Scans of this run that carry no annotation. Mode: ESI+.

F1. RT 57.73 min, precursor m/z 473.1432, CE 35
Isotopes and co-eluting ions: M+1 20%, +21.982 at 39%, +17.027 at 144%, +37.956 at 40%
455.290(100), 454.286(54), 444.825(22),
147.057(21), 429.413(18), 428.410(18),
189.232(17), 457.792(16), 323.155(14),
360.324(12), 427.339(11), 269.332(11),
356.041(10), 237.249(10), 320.142(9),
353.151(9), 437.392(9), 271.066(9),
227.177(9), 413.477(9), 369.090(8),
393.340(8)

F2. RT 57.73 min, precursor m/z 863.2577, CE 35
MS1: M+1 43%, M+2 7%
549.162(100), 301.134(72), 550.193(18),
463.167(10), 286.065(8), 302.135(8),
615.262(5), 258.073(4)

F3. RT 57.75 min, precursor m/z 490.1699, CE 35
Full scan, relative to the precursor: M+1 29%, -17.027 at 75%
471.462(100), 472.410(91), 462.307(87),
353.282(51), 432.689(50), 466.519(45),
454.410(41), 480.816(40), 341.211(26),
339.011(26), 459.364(25), 440.375(25),
417.688(24), 414.259(22), 261.320(22),
444.357(21), 446.211(21), 389.165(20),
433.390(19), 428.395(17), 463.659(17),
431.316(17)

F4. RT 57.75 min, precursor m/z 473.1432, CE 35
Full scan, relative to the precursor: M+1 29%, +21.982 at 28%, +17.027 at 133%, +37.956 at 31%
454.465(100), 455.359(98), 323.176(22),
147.188(20), 360.370(19), 399.365(16),
424.078(16), 441.451(16), 445.264(16),
456.242(15), 225.004(15), 437.126(13),
305.271(13), 431.762(12), 310.305(12),
294.935(11), 426.777(10), 271.179(10),
309.102(10), 263.157(9), 275.294(9),
371.348(9)

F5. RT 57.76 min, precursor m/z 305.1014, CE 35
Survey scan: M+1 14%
203.054(100), 204.034(10)

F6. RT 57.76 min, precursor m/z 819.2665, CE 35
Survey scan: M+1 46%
801.385(100), 800.703(51), 271.192(45),
519.189(41), 697.937(9), 725.526(8),
768.692(7), 685.470(7), 783.411(7),
643.421(6), 432.979(6), 757.309(6),
551.154(5), 782.754(5), 638.441(5),
809.838(5), 520.088(4), 602.809(4),
739.273(4), 804.060(4), 414.495(4),
794.322(4)

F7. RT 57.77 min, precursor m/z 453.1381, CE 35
146.981(100), 435.267(91), 291.180(66),
434.281(52), 288.992(20), 407.236(20),
271.098(19), 351.189(18), 309.103(16),
436.318(14), 422.126(14), 417.312(13),
164.971(12), 411.484(10), 254.821(9),
353.292(9), 392.274(8), 145.042(8),
371.267(8), 423.028(7), 444.116(7),
425.426(7)

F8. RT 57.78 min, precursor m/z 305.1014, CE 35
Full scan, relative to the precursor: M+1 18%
203.031(100), 204.003(11)

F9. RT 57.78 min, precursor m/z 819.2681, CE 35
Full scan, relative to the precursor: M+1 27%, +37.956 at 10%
801.238(100), 271.114(22), 519.267(18),
549.481(5), 642.639(5), 386.963(5),
788.917(4), 786.845(4), 741.456(3),
433.010(3), 775.383(3), 657.245(3),
547.486(3), 683.566(3)

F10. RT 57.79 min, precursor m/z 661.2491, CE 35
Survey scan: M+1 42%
644.367(100), 630.362(87), 629.208(55),
643.252(48), 612.333(43), 611.312(25),
618.446(7)

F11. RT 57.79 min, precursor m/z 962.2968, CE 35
519.174(100), 943.448(35), 799.689(31),
827.434(26), 271.312(18), 944.567(17),
902.196(12), 549.098(12), 865.380(12),
617.279(12), 907.252(11), 916.455(11),
785.328(10), 529.856(10), 924.354(9),
622.176(9), 712.629(9), 598.998(9),
889.223(9), 796.523(8), 778.543(8),
572.360(7)

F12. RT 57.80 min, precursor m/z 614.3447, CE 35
569.479(100), 595.450(66), 596.380(44),
570.612(27), 365.383(15), 347.333(10),
450.036(6), 551.408(6), 289.158(5),
425.407(5), 366.264(5), 527.569(4),
597.259(3), 466.245(3), 432.045(3),
202.008(3), 581.384(3)

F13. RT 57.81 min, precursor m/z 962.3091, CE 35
519.263(100), 943.503(80), 711.239(80),
678.461(76), 944.566(71), 917.746(68),
830.977(60), 800.447(37), 657.100(35),
776.578(34), 271.247(33), 433.376(29),
713.550(29), 827.688(29), 799.315(28),
912.342(25), 801.427(24), 308.989(24),
788.513(23), 805.615(20), 791.236(20),
475.234(20)

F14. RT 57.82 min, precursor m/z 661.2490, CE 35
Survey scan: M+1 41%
630.262(100), 644.407(96), 643.399(52),
612.364(50), 629.244(42), 611.217(16)

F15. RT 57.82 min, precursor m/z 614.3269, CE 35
569.437(100), 595.443(64), 596.404(48),
570.433(41), 347.338(11), 365.237(11),
551.400(7), 289.111(7), 527.453(5),
567.405(5), 552.436(5), 448.737(5),
357.370(4), 597.826(4), 547.940(4),
432.070(4), 528.556(4), 568.144(4),
581.576(4), 429.340(3), 425.214(3),
450.039(3)

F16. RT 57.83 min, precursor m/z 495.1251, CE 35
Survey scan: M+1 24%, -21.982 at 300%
331.101(100), 186.981(17), 451.307(10),
433.235(5), 349.059(4)

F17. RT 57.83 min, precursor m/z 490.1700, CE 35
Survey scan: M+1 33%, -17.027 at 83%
447.111(100), 473.462(78), 472.811(44),
445.223(21), 471.964(12), 319.218(12),
455.236(10), 341.275(9), 463.483(8),
325.182(8), 347.211(8), 405.181(7),
474.393(7), 462.707(6), 440.731(6),
313.322(6), 353.260(5), 359.725(5),
287.340(5), 305.019(5), 295.320(5),
376.782(5)

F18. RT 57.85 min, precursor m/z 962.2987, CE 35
944.491(100), 519.246(94), 943.374(66),
271.239(59), 926.767(59), 773.531(46),
829.608(39), 901.248(26), 567.266(24),
887.581(23), 368.250(22), 686.837(21),
288.247(20), 521.309(19), 884.121(18),
918.432(16), 760.579(16), 548.337(15),
541.631(15), 383.125(15), 574.270(15),
314.959(14)

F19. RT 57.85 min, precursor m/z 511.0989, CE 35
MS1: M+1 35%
347.008(100), 493.272(67), 492.391(61),
495.206(25), 203.048(22), 467.384(19),
305.264(17), 502.306(16), 451.338(14),
494.228(13), 231.048(10), 438.095(10),
446.385(10), 317.012(10), 329.333(10),
443.519(9), 358.221(9), 474.461(9),
364.874(9), 271.331(8), 465.173(8),
453.131(8)

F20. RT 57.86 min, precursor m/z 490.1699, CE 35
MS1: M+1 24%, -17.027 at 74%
447.156(100), 473.301(65), 472.285(39),
474.361(10), 459.465(9), 461.543(9),
463.402(8), 318.362(7), 400.394(7),
242.927(6), 389.399(6), 449.838(6),
454.403(6), 422.404(6), 476.400(5),
455.394(5), 361.673(5), 462.561(5),
445.168(5), 339.195(5), 458.531(4),
482.681(4)

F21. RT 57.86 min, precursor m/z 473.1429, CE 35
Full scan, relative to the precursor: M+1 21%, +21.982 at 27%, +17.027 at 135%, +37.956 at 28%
226.064(100), 431.261(28), 455.416(22),
456.391(17), 429.698(5), 433.152(4),
227.174(3)

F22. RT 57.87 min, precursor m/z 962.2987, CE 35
944.496(100), 519.006(84), 945.644(83),
869.878(43), 520.352(40), 926.491(40),
612.469(35), 271.051(33), 941.485(28),
782.597(27), 562.972(22), 696.479(21),
828.958(20), 784.322(18), 933.638(16),
521.280(15), 432.724(14), 917.037(13),
919.033(13), 863.729(12), 669.162(12),
722.442(12)

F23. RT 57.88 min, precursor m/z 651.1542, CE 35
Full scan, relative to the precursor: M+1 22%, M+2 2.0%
271.046(100), 519.224(67), 433.089(7),
565.128(5), 475.284(3)

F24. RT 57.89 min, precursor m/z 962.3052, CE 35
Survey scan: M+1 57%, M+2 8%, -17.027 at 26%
519.249(100), 944.698(92), 945.609(81),
941.135(70), 696.473(55), 520.234(52),
657.706(50), 926.592(48), 655.413(46),
831.066(45), 631.397(38), 726.758(38),
886.256(38), 795.272(35), 903.909(31),
503.301(30), 653.390(30), 443.328(29),
608.260(27), 489.006(26), 565.461(25),
435.247(23)

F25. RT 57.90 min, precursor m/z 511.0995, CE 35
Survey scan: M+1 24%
347.016(100), 493.371(31), 492.316(27),
467.317(11), 203.119(9), 305.321(8),
289.125(8), 466.253(7), 475.205(7),
486.472(7), 364.751(6), 462.266(5),
453.119(5), 317.105(5), 423.162(4),
474.265(4), 379.402(4), 360.254(4),
348.165(4), 349.242(3), 480.456(3)

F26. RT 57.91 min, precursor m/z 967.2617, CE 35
948.562(100), 949.571(56), 641.429(51),
934.250(50), 519.057(33), 577.163(32),
878.600(31), 877.040(29), 621.101(29),
442.959(27), 875.500(25), 644.023(24),
836.742(24), 803.455(24), 345.786(23),
745.614(23), 737.450(22), 823.521(21),
495.272(20), 922.427(19), 892.470(17),
802.672(15)

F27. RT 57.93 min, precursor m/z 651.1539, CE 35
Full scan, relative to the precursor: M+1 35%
271.060(100), 519.221(62), 565.088(5),
433.224(5), 475.029(4)

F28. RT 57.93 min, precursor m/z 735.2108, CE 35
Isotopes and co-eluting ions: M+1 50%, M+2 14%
271.081(100), 519.223(54), 649.128(8),
433.030(4), 487.334(4), 475.316(3)

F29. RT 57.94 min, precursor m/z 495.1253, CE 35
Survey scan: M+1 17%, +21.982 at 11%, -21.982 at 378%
331.110(100), 187.036(15), 451.292(8),
349.144(6), 433.210(3), 476.466(3)

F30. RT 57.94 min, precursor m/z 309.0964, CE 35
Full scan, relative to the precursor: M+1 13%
148.071(100), 292.236(89), 146.978(84),
291.204(70), 282.291(11), 205.057(10),
165.098(9), 269.136(8), 268.107(7),
280.201(7), 281.302(6), 198.065(6),
126.953(6), 297.135(5), 274.190(5),
117.116(5), 267.116(5), 206.960(5),
240.002(5), 236.206(4), 194.157(4),
224.136(4)

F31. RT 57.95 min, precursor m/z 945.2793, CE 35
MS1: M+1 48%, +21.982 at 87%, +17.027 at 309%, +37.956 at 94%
926.498(100), 927.390(70), 694.308(46),
838.164(34), 519.375(34), 917.746(28),
780.470(26), 929.560(24), 735.236(23),
769.688(17), 593.341(17), 849.611(15),
782.744(15), 633.404(14), 530.591(13),
459.332(12), 903.938(12), 765.050(12),
890.922(11), 373.169(11), 464.009(11),
505.251(11)

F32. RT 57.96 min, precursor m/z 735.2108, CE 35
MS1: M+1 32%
271.067(100), 519.235(53), 649.156(10),
433.159(5), 487.317(4)

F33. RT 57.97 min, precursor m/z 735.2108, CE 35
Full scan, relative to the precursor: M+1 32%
271.132(100), 519.191(52), 272.088(22),
520.215(20), 649.215(8), 487.251(5),
650.233(4), 475.166(3), 433.124(3)

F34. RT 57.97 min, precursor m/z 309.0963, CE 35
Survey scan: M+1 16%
147.956(100), 146.917(80), 292.128(72),
282.225(31), 136.103(12), 273.157(10),
269.057(10), 252.163(9), 250.119(8),
171.083(8), 264.223(8), 274.135(7),
226.224(7), 184.076(6), 245.066(6),
281.129(6), 283.138(6), 213.140(5),
222.128(5), 155.139(4), 262.128(4),
248.865(4)

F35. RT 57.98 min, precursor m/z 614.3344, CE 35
569.472(100), 595.380(91), 570.445(42),
596.323(37), 347.403(17), 432.169(13),
446.027(11), 551.322(10), 568.572(10),
597.356(9), 447.485(7), 450.099(7),
571.251(6), 483.320(6), 497.195(6),
527.526(6), 484.194(6), 572.729(6),
289.007(5), 512.270(5), 449.191(5),
582.330(5)

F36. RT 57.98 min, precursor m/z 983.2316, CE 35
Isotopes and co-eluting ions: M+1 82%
964.464(100), 950.432(63), 639.326(59),
965.479(56), 716.817(43), 946.506(34),
734.242(32), 968.532(28), 494.455(27),
817.684(27), 511.893(25), 523.322(25),
938.645(24), 866.451(23), 537.329(22),
747.410(21), 912.210(21), 939.477(20),
521.076(20), 509.458(19), 701.130(19),
631.641(18)

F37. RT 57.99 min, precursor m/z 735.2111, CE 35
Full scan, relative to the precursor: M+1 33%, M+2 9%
271.117(100), 519.184(59), 520.216(12),
272.075(12), 649.178(7), 487.234(5),
433.128(4), 475.135(4)

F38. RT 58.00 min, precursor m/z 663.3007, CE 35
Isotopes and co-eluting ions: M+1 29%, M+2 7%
631.365(100), 506.216(21), 613.397(18),
630.752(18), 448.334(15), 474.298(10),
492.126(10), 645.323(9), 627.256(8),
587.342(6), 595.320(6), 644.280(5),
401.210(4), 603.263(4)

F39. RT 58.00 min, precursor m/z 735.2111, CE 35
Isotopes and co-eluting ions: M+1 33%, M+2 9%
271.096(100), 272.068(71), 520.199(66),
519.165(30), 521.202(18), 273.184(12),
650.348(8), 488.190(6), 476.278(5),
649.742(5), 718.219(5), 434.165(4),
651.277(4), 487.234(4), 433.187(4)

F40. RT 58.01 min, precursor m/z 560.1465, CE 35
408.150(100), 542.389(69), 541.329(58),
305.156(20), 497.243(11), 517.203(11),
543.132(11), 515.325(11), 410.886(11),
524.959(10), 532.194(10), 415.420(9),
231.071(9), 528.261(9), 300.197(9),
433.080(8), 403.875(8), 396.159(8),
462.433(8), 460.088(7), 487.444(7),
173.083(7)

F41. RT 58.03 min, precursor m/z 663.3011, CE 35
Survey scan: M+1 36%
631.241(100), 506.249(17), 613.361(12),
448.332(11), 492.223(9), 627.315(8),
474.331(7), 645.273(5), 595.344(5),
587.272(5), 644.302(5), 603.305(4),
401.161(4)

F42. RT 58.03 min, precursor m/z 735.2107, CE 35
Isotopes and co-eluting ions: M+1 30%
271.092(100), 272.092(71), 520.197(65),
519.125(29), 521.156(18), 273.127(12),
650.200(11), 488.257(5), 434.124(4),
718.264(4), 651.231(4)

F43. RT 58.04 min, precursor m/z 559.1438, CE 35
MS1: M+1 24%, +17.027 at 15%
408.188(100), 541.494(72), 515.315(66),
542.395(57), 528.199(37), 550.628(34),
395.001(34), 305.249(32), 511.204(26),
364.271(19), 428.198(17), 487.116(15),
397.319(14), 450.455(13), 437.376(13),
544.347(12), 300.014(11), 531.405(11),
271.271(10), 509.692(10), 543.604(9),
427.137(9)

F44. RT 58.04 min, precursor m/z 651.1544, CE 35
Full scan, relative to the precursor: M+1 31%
271.093(100), 519.153(61), 272.169(14),
520.163(12), 433.097(5), 565.086(5),
475.190(4)

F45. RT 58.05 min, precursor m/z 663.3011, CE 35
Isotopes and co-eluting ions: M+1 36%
631.324(100), 632.310(50), 506.239(20),
492.073(12), 613.253(12), 448.215(11),
507.306(10), 474.259(9), 614.372(7),
627.275(7), 449.223(6), 628.353(5),
401.218(5), 645.266(4), 493.079(4),
587.259(4), 595.252(4), 603.278(4),
475.293(4), 596.417(3)

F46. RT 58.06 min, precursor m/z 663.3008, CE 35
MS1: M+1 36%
631.322(100), 632.313(58), 506.211(22),
448.270(14), 613.296(14), 492.132(12),
614.329(9), 627.305(8), 474.239(8),
507.224(8), 587.281(5), 449.282(5),
595.383(5), 645.173(4), 628.376(4),
493.108(4), 475.319(4), 401.266(3)

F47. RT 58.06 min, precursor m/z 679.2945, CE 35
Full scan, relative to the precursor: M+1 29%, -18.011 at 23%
661.467(100), 647.342(65), 643.273(54),
660.556(51), 611.237(17), 629.242(14),
303.217(12), 271.223(11), 341.205(9),
646.370(9), 531.117(9), 301.026(8),
635.331(8), 522.204(8), 521.376(7),
625.462(7), 601.676(6), 492.861(6),
585.310(6), 431.119(6), 321.260(6),
339.050(6)

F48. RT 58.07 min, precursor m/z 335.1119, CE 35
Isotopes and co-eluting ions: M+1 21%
233.023(100)

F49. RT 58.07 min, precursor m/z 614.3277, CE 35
569.428(100), 596.350(95), 595.415(94),
570.520(63), 476.302(27), 450.082(22),
349.340(20), 449.085(17), 527.721(16),
532.285(16), 541.198(16), 464.234(15),
346.072(14), 578.447(13), 581.842(13),
474.356(12), 477.357(12), 480.387(12),
597.543(11), 568.059(10), 573.275(10),
462.302(8)

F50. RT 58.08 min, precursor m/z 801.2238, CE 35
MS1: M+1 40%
301.086(100), 271.158(26), 286.066(7)

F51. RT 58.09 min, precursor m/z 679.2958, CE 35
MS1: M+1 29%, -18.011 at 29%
661.394(100), 647.185(69), 660.550(44),
629.179(36), 625.610(22), 643.354(20),
633.481(19), 303.151(18), 443.281(15),
662.952(15), 341.218(14), 343.220(13),
413.299(12), 491.436(12), 642.355(11),
476.060(11), 508.100(10), 522.497(10),
637.126(10), 602.176(9), 359.236(9),
586.835(8)

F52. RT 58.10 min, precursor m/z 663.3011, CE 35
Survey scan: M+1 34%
632.236(100), 633.318(91), 507.203(19),
614.176(15), 508.265(12), 615.390(12),
449.245(12), 628.286(8), 475.305(7),
596.318(7), 493.129(7), 476.274(6),
629.251(6), 647.411(6), 588.378(5),
450.380(5), 506.229(5), 448.348(5),
646.318(5), 597.440(4), 589.324(4),
474.511(4)

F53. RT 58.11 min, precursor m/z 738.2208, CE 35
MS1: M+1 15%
271.096(100), 272.074(82), 521.163(75),
273.085(49), 520.165(36), 519.167(17),
651.193(15), 522.273(12), 489.355(6),
719.170(6), 274.078(5), 650.391(5),
477.148(4), 488.400(4), 433.162(3),
435.129(3)

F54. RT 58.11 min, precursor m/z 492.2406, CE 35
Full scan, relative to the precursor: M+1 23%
474.235(100), 270.169(22), 310.206(22),
385.306(18), 221.146(15), 149.038(12),
456.349(11), 353.334(11), 202.012(8),
376.289(8), 387.239(7), 403.257(6),
255.187(5), 271.271(4), 217.253(4),
448.219(4), 418.203(4), 191.203(3),
329.126(3), 367.323(3), 183.053(3)

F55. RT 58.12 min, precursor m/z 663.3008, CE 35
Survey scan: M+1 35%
632.300(100), 633.321(41), 507.307(16),
614.280(10), 628.268(9), 449.243(8),
493.100(8), 475.237(6), 615.313(5),
506.251(5), 508.316(5), 588.410(4),
596.276(4), 402.230(4), 604.340(4),
629.235(3), 646.314(3), 448.352(3),
491.940(3), 450.400(3)

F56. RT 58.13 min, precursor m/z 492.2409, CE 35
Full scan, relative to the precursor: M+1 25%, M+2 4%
474.288(100), 270.216(25), 385.190(21),
310.133(19), 149.127(15), 221.102(14),
353.131(14), 456.325(10), 473.665(9),
387.250(9), 202.051(8), 403.275(7),
376.224(7), 170.127(6), 258.123(6),
255.084(5), 271.241(5), 217.178(5),
418.118(4), 287.130(4), 367.173(3),
335.295(3)

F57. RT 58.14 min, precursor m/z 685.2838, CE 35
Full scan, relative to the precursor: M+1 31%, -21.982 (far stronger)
653.381(100)

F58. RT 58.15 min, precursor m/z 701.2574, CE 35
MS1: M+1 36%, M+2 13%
669.392(100)

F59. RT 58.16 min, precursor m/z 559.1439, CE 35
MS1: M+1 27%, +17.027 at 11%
541.293(100), 540.270(62), 527.320(39),
515.419(24), 523.201(17), 486.344(16),
517.384(14), 293.178(13), 482.232(13),
513.306(12), 526.224(12), 550.037(11),
498.308(11), 542.914(11), 473.000(11),
394.836(10), 386.119(10), 499.384(10),
457.363(9), 544.248(9), 507.398(8),
354.972(8)

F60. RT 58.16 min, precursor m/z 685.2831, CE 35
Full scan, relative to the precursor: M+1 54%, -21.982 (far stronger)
653.386(100)

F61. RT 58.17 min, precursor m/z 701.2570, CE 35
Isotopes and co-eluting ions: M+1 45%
669.325(100)

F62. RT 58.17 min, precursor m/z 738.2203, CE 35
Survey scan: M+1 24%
271.081(100), 521.154(75), 272.037(70),
273.105(45), 520.158(33), 519.166(19),
522.212(10), 651.266(9), 489.388(6),
650.651(5), 274.188(4), 719.173(4),
477.279(4), 434.164(4), 435.160(4),
433.123(3), 693.161(3)

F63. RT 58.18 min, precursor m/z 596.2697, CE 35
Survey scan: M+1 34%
223.114(100), 381.202(17), 363.151(9),
301.115(8), 193.145(5), 577.352(5),
367.023(4), 289.198(4), 208.092(4),
302.241(3), 578.314(3)

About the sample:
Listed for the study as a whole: Petroselinum crispum, blank sample
Instrument: LTQ-FT (Thermo Fisher Scientific)
This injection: cultivar: Paramount; tissue: shoot; treatment: cultivation shelf grown; organism: Petroselinum crispum
Study: LC-MS analysis of parsley
